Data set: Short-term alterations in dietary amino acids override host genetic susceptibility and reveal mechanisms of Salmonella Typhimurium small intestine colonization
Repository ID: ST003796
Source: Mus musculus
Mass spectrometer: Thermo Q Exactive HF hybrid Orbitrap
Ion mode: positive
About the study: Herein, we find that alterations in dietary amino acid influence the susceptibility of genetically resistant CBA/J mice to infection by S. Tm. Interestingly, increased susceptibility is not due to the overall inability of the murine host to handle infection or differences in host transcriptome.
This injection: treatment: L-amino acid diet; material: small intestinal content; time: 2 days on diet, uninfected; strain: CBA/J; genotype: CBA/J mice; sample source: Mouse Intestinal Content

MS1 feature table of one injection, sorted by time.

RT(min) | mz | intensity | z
1.55 | 151.075 | 5.3e5 | -
1.55 | 526.314 | 5.3e5 | 1
1.55 | 518.324 | 3.3e6 | -
1.55 | 640.405 | 1.7e6 | -
1.55 | 468.308 | 1.7e6 | -
1.55 | 171.138 | 1.5e6 | -
1.55 | 144.982 | 1.1e6 | -
1.55 | 189.149 | 1.1e6 | -
1.55 | 348.943 | 8.9e5 | -
1.55 | 223.154 | 8.1e5 | -
1.55 | 517.311 | 7.6e5 | 1
1.55 | 300.290 | 6.5e5 | -
1.55 | 478.329 | 5.9e5 | -
1.55 | 400.342 | 5.6e5 | -
1.55 | 228.087 | 5.5e5 | -
1.55 | 104.107 | 5.3e5 | -
1.55 | 454.293 | 3.1e6 | 1
1.55 | 484.363 | 9.5e5 | -
1.55 | 345.665 | 8.6e5 | -
1.55 | 628.405 | 8.1e5 | 1
1.55 | 261.127 | 6.9e5 | -
1.55 | 614.317 | 6.6e5 | 1
1.56 | 480.278 | 1.5e6 | -
1.56 | 478.293 | 1.2e6 | 1
1.56 | 358.233 | 1.0e6 | -
1.56 | 114.091 | 8.0e5 | -
1.56 | 444.223 | 7.1e5 | -
1.56 | 209.138 | 6.8e5 | -
1.56 | 481.312 | 6.4e5 | -
1.56 | 530.315 | 5.4e5 | -
1.57 | 614.426 | 7.9e5 | 1
1.57 | 536.325 | 9.0e5 | -
1.58 | 513.299 | 3.0e6 | 1
1.58 | 534.309 | 1.9e6 | 1
1.58 | 516.300 | 1.5e6 | 1
1.58 | 700.337 | 8.1e5 | -
1.58 | 573.357 | 7.8e5 | -
1.58 | 88.076 | 7.2e5 | -
1.58 | 997.585 | 9.0e5 | 1
1.58 | 529.294 | 6.2e5 | -
1.59 | 347.288 | 8.9e5 | -
1.59 | 556.330 | 7.9e5 | -
1.59 | 478.262 | 5.3e5 | -
1.60 | 999.600 | 2.7e6 | 1
1.62 | 247.108 | 1.9e6 | -
1.62 | 580.351 | 1.8e6 | 1
1.63 | 995.569 | 7.8e5 | 1
1.63 | 556.257 | 7.5e5 | 1
1.64 | 515.287 | 1.2e6 | -
1.64 | 126.128 | 8.7e5 | -
1.65 | 100.076 | 3.5e6 | -
1.65 | 331.205 | 1.7e6 | 1
1.65 | 245.150 | 2.5e6 | -
1.66 | 272.160 | 2.2e6 | 1
1.67 | 273.181 | 3.7e6 | 1
1.67 | 522.286 | 8.3e5 | -
1.68 | 250.105 | 9.6e5 | 1
1.69 | 102.128 | 6.3e5 | -
1.69 | 503.315 | 6.0e5 | 1
1.71 | 467.350 | 7.4e5 | 1
1.72 | 74.096 | 3.3e6 | -
1.77 | 599.355 | 5.4e5 | 1
1.77 | 594.400 | 3.1e6 | 1
1.77 | 363.216 | 5.3e5 | 1
1.78 | 74.096 | 3.6e6 | -
1.79 | 415.357 | 5.6e5 | -
1.79 | 640.405 | 1.0e6 | -
1.80 | 598.431 | 4.0e6 | 1
1.80 | 86.823 | 1.6e6 | -
1.80 | 626.426 | 1.2e6 | 1
1.80 | 233.095 | 6.0e5 | -
1.80 | 74.096 | 3.7e6 | -
1.80 | 86.824 | 7.3e5 | -
1.80 | 591.389 | 5.8e5 | -
1.80 | 346.292 | 5.5e5 | -
1.83 | 612.410 | 2.3e6 | 1
1.83 | 97.040 | 8.9e5 | -
1.83 | 401.341 | 6.9e5 | 1
1.83 | 656.436 | 5.4e5 | 1
1.84 | 564.356 | 2.5e6 | 1
1.84 | 248.114 | 2.3e6 | 1
1.84 | 102.128 | 7.3e5 | -
1.85 | 482.348 | 2.3e6 | 1
1.85 | 246.102 | 3.3e6 | -
1.85 | 269.090 | 2.9e6 | 1
1.85 | 492.202 | 2.5e6 | -
1.85 | 711.421 | 8.3e5 | 1
1.86 | 249.104 | 2.7e6 | 1
1.86 | 291.145 | 2.0e6 | 1
1.86 | 292.166 | 1.8e6 | -
1.86 | 642.421 | 1.2e6 | -
1.86 | 514.184 | 7.7e5 | -
1.86 | 374.228 | 6.7e5 | -
1.86 | 204.123 | 5.9e5 | 1
1.86 | 155.154 | 5.5e5 | 1
1.88 | 548.325 | 6.2e5 | -
1.89 | 74.096 | 3.4e6 | -
1.90 | 641.387 | 1.3e6 | 1
1.90 | 570.327 | 5.6e5 | -
1.90 | 444.223 | 1.1e6 | -
1.90 | 369.156 | 7.8e5 | -
1.90 | 300.202 | 7.0e5 | -
1.92 | 239.149 | 2.0e6 | 1
1.92 | 212.149 | 8.6e5 | 1
1.93 | 74.096 | 3.7e6 | -
1.93 | 256.175 | 8.5e5 | 1
1.93 | 344.228 | 5.9e5 | 1
1.93 | 806.569 | 5.9e5 | 1
1.94 | 614.426 | 2.3e6 | -
1.94 | 245.150 | 6.7e5 | -
1.96 | 615.429 | 8.0e5 | -
1.97 | 151.097 | 1.6e6 | -
1.97 | 373.208 | 5.3e5 | -
1.97 | 329.170 | 3.6e6 | 1
1.98 | 351.152 | 6.4e5 | -
1.99 | 400.280 | 6.9e5 | 1
2.00 | 151.097 | 2.3e6 | 1
2.00 | 298.097 | 1.3e6 | -
2.00 | 656.274 | 7.3e5 | 1
2.00 | 238.107 | 5.5e5 | 1
2.00 | 184.073 | 9.0e5 | -
2.01 | 168.123 | 8.9e5 | -
2.01 | 628.405 | 7.0e5 | -
2.02 | 550.341 | 3.1e6 | -
2.02 | 808.585 | 5.9e5 | 1
2.03 | 782.569 | 1.6e6 | 1
2.03 | 569.343 | 1.3e6 | -
2.04 | 79.021 | 2.3e6 | 1
2.04 | 102.128 | 7.7e5 | -
2.04 | 568.339 | 4.0e6 | -
2.04 | 74.096 | 3.5e6 | -
2.04 | 184.073 | 1.2e6 | -
2.06 | 551.344 | 9.8e5 | -
2.06 | 547.358 | 1.1e6 | -
2.07 | 545.343 | 1.4e6 | -
2.08 | 524.393 | 6.3e5 | -
2.08 | 74.096 | 3.6e6 | -
2.08 | 92.037 | 8.7e5 | -
2.09 | 548.371 | 3.8e6 | 1
2.09 | 534.309 | 1.4e6 | -
2.09 | 509.287 | 6.0e5 | 1
2.09 | 546.355 | 3.2e6 | -
2.09 | 760.575 | 5.4e5 | -
2.10 | 578.418 | 9.7e5 | 1
2.10 | 524.394 | 6.3e5 | -
2.10 | 526.314 | 5.9e5 | -
2.11 | 184.073 | 1.5e6 | -
2.11 | 499.292 | 1.3e6 | 1
2.11 | 516.299 | 9.4e5 | -
2.12 | 485.287 | 1.7e6 | -
2.12 | 467.276 | 7.1e5 | -
2.12 | 342.202 | 5.8e5 | 1
2.13 | 516.318 | 2.4e6 | -
2.13 | 536.371 | 1.2e6 | -
2.13 | 192.069 | 1.2e6 | -
2.13 | 131.091 | 9.1e5 | -
2.13 | 144.066 | 7.0e5 | -
2.13 | 553.405 | 5.7e5 | 1
2.13 | 434.196 | 5.3e5 | -
2.14 | 536.325 | 6.6e5 | 1
2.14 | 514.302 | 5.5e5 | -
2.15 | 220.118 | 2.2e6 | -
2.15 | 542.324 | 1.2e6 | -
2.15 | 496.360 | 1.0e6 | -
2.15 | 552.403 | 1.7e6 | -
2.15 | 527.380 | 9.3e5 | 1
2.15 | 703.574 | 2.4e6 | 1
2.15 | 513.299 | 2.1e6 | -
2.17 | 74.096 | 3.5e6 | -
2.17 | 538.386 | 2.4e6 | 1
2.17 | 785.588 | 8.5e5 | -
2.17 | 524.394 | 8.9e5 | -
2.17 | 1019.703 | 7.9e5 | -
2.18 | 127.050 | 1.7e6 | 1
2.19 | 104.107 | 5.9e5 | -
2.19 | 496.361 | 1.2e6 | -
2.20 | 991.671 | 6.1e5 | -
2.21 | 242.100 | 5.7e5 | -
2.21 | 518.323 | 3.4e6 | -
2.21 | 524.347 | 7.0e5 | -
2.22 | 511.359 | 2.9e6 | -
2.22 | 784.585 | 1.7e6 | -
2.22 | 538.423 | 1.1e6 | 1
2.22 | 466.329 | 6.3e5 | 1
2.22 | 509.343 | 5.7e5 | -
2.23 | 512.362 | 5.7e5 | -
2.23 | 124.084 | 7.2e5 | -
2.24 | 508.340 | 1.8e6 | -
2.24 | 124.083 | 1.5e6 | -
2.25 | 127.050 | 2.7e6 | -
2.25 | 510.392 | 1.8e6 | 1
2.25 | 514.266 | 1.0e6 | -
2.25 | 402.285 | 8.4e5 | -
2.26 | 522.286 | 7.5e5 | -
2.26 | 494.324 | 4.0e6 | -
2.26 | 496.362 | 1.6e6 | -
2.28 | 495.327 | 1.2e6 | -
2.28 | 102.128 | 1.2e6 | -
2.28 | 496.367 | 5.9e5 | -
2.31 | 74.096 | 3.0e6 | -
